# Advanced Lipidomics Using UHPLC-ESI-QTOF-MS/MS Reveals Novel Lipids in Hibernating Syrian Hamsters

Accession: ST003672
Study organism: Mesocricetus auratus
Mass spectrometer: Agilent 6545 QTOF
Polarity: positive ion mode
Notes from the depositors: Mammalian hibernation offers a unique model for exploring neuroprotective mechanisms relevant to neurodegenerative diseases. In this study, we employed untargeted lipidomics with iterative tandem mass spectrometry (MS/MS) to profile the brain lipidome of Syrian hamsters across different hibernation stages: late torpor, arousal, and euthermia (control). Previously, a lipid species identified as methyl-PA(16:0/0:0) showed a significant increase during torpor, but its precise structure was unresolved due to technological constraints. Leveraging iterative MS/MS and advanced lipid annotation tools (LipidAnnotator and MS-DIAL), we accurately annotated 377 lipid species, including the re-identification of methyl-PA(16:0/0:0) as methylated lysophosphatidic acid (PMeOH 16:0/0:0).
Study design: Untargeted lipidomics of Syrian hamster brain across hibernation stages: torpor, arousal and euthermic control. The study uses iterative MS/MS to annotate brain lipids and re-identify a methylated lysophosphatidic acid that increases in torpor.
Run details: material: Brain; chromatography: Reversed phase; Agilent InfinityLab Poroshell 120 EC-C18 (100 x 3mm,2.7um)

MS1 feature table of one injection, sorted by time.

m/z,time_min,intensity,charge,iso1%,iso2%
279.093,2.35,4.7e2,-,-,-
668.377,2.35,9.4e2,1,36,-
610.334,2.36,6.4e2,-,-,-
401.291,2.36,1.2e3,-,-,-
460.347,2.36,9.3e2,-,-,-
414.320,2.36,8.6e2,-,-,-
662.366,2.36,5.8e2,-,-,-
250.143,2.36,5.0e2,-,-,-
390.297,2.36,4.9e2,-,-,-
437.302,2.37,1.6e3,1,46,-
455.301,2.37,9.6e2,-,-,-
692.448,2.37,9.2e2,1,45,-
493.376,2.37,8.0e2,-,-,-
540.329,2.37,6.3e2,-,-,-
412.389,2.38,1.8e3,1,26,-
624.350,2.38,5.3e2,-,-,-
448.344,2.38,5.0e2,-,-,-
426.369,2.38,1.4e3,-,-,-
455.340,2.38,7.3e2,-,-,-
336.326,2.38,4.6e2,-,-,-
678.398,2.39,1.1e3,1,50,-
624.387,2.39,1.1e3,-,-,-
130.086,2.39,5.2e2,-,-,-
692.413,2.40,1.1e3,1,51,-
469.229,2.40,5.9e2,-,-,-
344.315,2.40,5.9e2,-,-,-
447.248,2.40,1.6e3,1,22,-
567.331,2.40,1.2e3,1,43,-
564.330,2.40,7.4e2,-,-,-
427.374,2.40,6.0e2,-,-,-
313.274,2.41,8.0e2,-,-,-
634.371,2.41,6.0e2,-,-,-
417.286,2.42,1.9e3,1,35,-
578.345,2.42,1.0e3,1,29,-
676.383,2.42,6.1e2,-,-,-
439.268,2.42,5.6e2,-,-,-
254.138,2.42,5.3e2,-,-,-
600.325,2.43,6.0e2,-,-,-
517.397,2.43,5.2e2,-,-,-
419.350,2.43,4.9e2,-,-,-
477.404,2.43,4.7e2,-,-,-
403.360,2.43,8.0e2,-,-,-
451.283,2.43,6.9e2,-,-,-
459.378,2.43,5.8e2,-,-,-
636.351,2.44,1.1e3,-,-,-
473.265,2.44,5.2e2,-,-,-
726.387,2.44,4.9e2,-,-,-
339.289,2.44,9.8e2,-,-,-
732.444,2.44,6.7e2,-,-,-
433.276,2.44,5.2e2,-,-,-
698.423,2.45,1.2e3,1,37,-
695.468,2.45,1.1e3,1,27,-
411.321,2.45,9.6e2,-,-,-
636.390,2.45,7.5e2,1,53,-
397.309,2.45,5.4e2,-,-,-
596.375,2.45,5.3e2,-,-,-
431.393,2.45,4.8e2,-,-,-
674.402,2.46,5.1e2,-,-,-
124.112,2.46,4.9e2,-,-,-
712.439,2.47,1.1e3,1,60,-
637.354,2.47,5.7e2,-,-,-
652.414,2.47,4.9e2,-,-,-
593.355,2.47,7.1e2,-,-,-
164.128,2.47,7.1e2,-,-,-
694.429,2.48,1.1e3,-,-,-
607.371,2.48,1.1e3,-,-,-
710.423,2.48,6.7e2,-,-,-
475.389,2.49,7.9e2,-,-,-
706.463,2.49,4.6e2,-,-,-
371.326,2.49,5.8e2,-,-,-
469.369,2.49,5.2e2,-,-,-
680.414,2.50,1.4e3,1,44,-
650.366,2.50,8.0e2,1,37,-
417.336,2.50,7.1e2,-,-,-
130.050,2.50,4.6e2,-,-,-
639.399,2.51,1.0e3,1,34,-
469.393,2.51,5.5e2,-,-,-
696.408,2.51,5.2e2,-,-,-
714.432,2.52,5.6e2,-,-,-
668.412,2.52,5.4e2,-,-,-
651.405,2.52,4.6e2,-,-,-
582.374,2.52,1.8e3,1,30,-
476.275,2.52,1.3e3,-,-,-
228.179,2.52,5.3e2,-,-,-
666.433,2.53,1.1e3,1,42,-
298.274,2.53,1.1e3,-,-,-
568.361,2.53,8.3e2,-,-,-
695.430,2.53,5.6e2,-,-,-
138.128,2.53,4.8e2,-,-,-
682.426,2.53,4.6e2,-,-,-
300.289,2.54,1.7e3,-,-,-
421.271,2.54,1.5e3,1,31,-
491.384,2.54,1.4e3,1,37,-
433.331,2.54,1.4e3,-,-,-
396.311,2.54,1.2e3,-,-,-
454.359,2.54,1.2e3,1,47,-
282.279,2.54,7.4e2,-,-,-
650.402,2.54,7.1e2,-,-,-
496.420,2.54,6.8e2,-,-,-
399.357,2.54,6.2e2,-,-,-
533.349,2.54,6.2e2,-,-,-
591.403,2.55,9.8e2,1,60,-
476.306,2.55,4.8e2,-,-,-
451.282,2.56,1.5e3,-,-,-
598.372,2.56,7.3e2,-,-,-
504.441,2.56,5.8e2,-,-,-
624.419,2.56,5.2e2,-,-,-
670.438,2.56,5.1e2,-,-,-
429.336,2.56,4.6e2,-,-,-
656.376,2.56,1.6e3,1,54,-
342.336,2.56,1.1e3,-,-,-
634.370,2.56,6.0e2,-,-,-
434.334,2.56,4.7e2,-,-,-
610.383,2.56,4.4e2,-,-,-
473.264,2.57,8.0e2,-,-,-
519.414,2.57,6.6e2,-,-,-
479.370,2.57,9.4e2,1,36,-
648.384,2.57,5.5e2,-,-,-
678.359,2.57,5.4e2,-,-,-
452.285,2.57,4.6e2,-,-,-
676.417,2.57,4.5e2,-,-,-
377.288,2.58,5.5e2,-,-,-
692.449,2.58,5.1e2,-,-,-
670.392,2.58,1.6e3,1,45,-
336.325,2.58,1.4e3,-,-,-
652.383,2.58,1.2e3,1,53,-
664.418,2.58,1.1e3,1,49,-
421.318,2.58,6.6e2,-,-,-
692.375,2.58,6.0e2,-,-,-
176.139,2.58,5.2e2,-,-,-
700.418,2.59,1.2e3,1,43,-
638.366,2.59,1.1e3,-,-,-
469.364,2.59,5.5e2,-,-,-
684.455,2.60,7.5e2,-,-,-
378.312,2.60,5.8e2,-,-,-
653.419,2.60,5.7e2,-,-,-
609.391,2.61,9.7e2,-,-,-
682.356,2.61,7.6e2,1,57,-
483.408,2.61,6.2e2,-,-,-
578.356,2.61,1.9e3,1,33,-
544.337,2.61,1.8e3,1,29,-
520.304,2.61,1.6e3,1,34,-
534.296,2.61,1.1e3,1,26,-
694.429,2.61,8.4e2,1,50,-
720.478,2.61,5.1e2,-,-,-
720.443,2.61,4.6e2,-,-,-
356.316,2.62,1.6e3,1,38,-
600.324,2.62,1.3e3,1,38,-
652.426,2.62,1.0e3,-,-,-
560.307,2.62,4.7e2,-,-,-
640.416,2.62,4.6e2,-,-,-
538.314,2.63,2.1e3,1,32,-
633.387,2.63,1.2e3,1,35,-
380.337,2.63,8.8e2,-,-,-
576.330,2.63,7.3e2,-,-,-
668.375,2.63,5.5e2,-,-,-
682.439,2.64,1.2e3,1,36,-
490.349,2.64,1.2e3,1,38,-
716.445,2.64,6.9e2,-,-,-
533.431,2.64,6.5e2,-,-,-
648.349,2.64,4.8e2,-,-,-
714.434,2.64,1.5e3,1,60,-
646.369,2.64,9.8e2,1,42,-
534.428,2.64,8.1e2,-,-,-
690.433,2.64,7.0e2,1,53,-
754.505,2.64,5.0e2,-,-,-
427.307,2.65,7.1e2,-,-,-
503.370,2.65,6.6e2,-,-,-
462.342,2.65,5.6e2,-,-,-
425.340,2.65,5.2e2,-,-,-
680.448,2.67,8.7e2,1,51,-
299.270,2.67,4.5e2,-,-,-
552.330,2.68,1.5e3,1,31,-
297.253,2.68,1.5e3,-,-,-
467.298,2.68,6.3e2,-,-,-
608.391,2.68,1.7e3,-,-,-
525.275,2.68,6.8e2,-,-,-
534.317,2.68,5.4e2,-,-,-
465.297,2.68,5.4e2,-,-,-
303.253,2.68,5.0e2,-,-,-
592.371,2.68,4.8e2,-,-,-
696.454,2.69,2.1e3,1,44,-
302.305,2.69,1.1e3,-,-,-
325.234,2.69,9.5e2,-,-,-
682.365,2.69,5.1e2,-,-,-
558.422,2.69,4.6e2,-,-,-
660.385,2.69,2.1e3,1,48,-
403.320,2.69,1.3e3,1,37,-
447.289,2.69,7.6e2,-,-,-
538.361,2.69,6.6e2,-,-,-
352.321,2.70,2.0e3,1,28,-
606.377,2.70,1.5e3,-,-,-
498.256,2.70,9.8e2,-,-,-
621.393,2.70,7.5e2,-,-,-
520.334,2.70,5.6e2,-,-,-
124.112,2.70,4.6e2,-,-,-
524.272,2.71,1.9e3,-,-,-
624.421,2.71,1.7e3,1,39,-
368.352,2.71,1.5e3,1,19,-
339.289,2.71,1.4e3,1,26,-
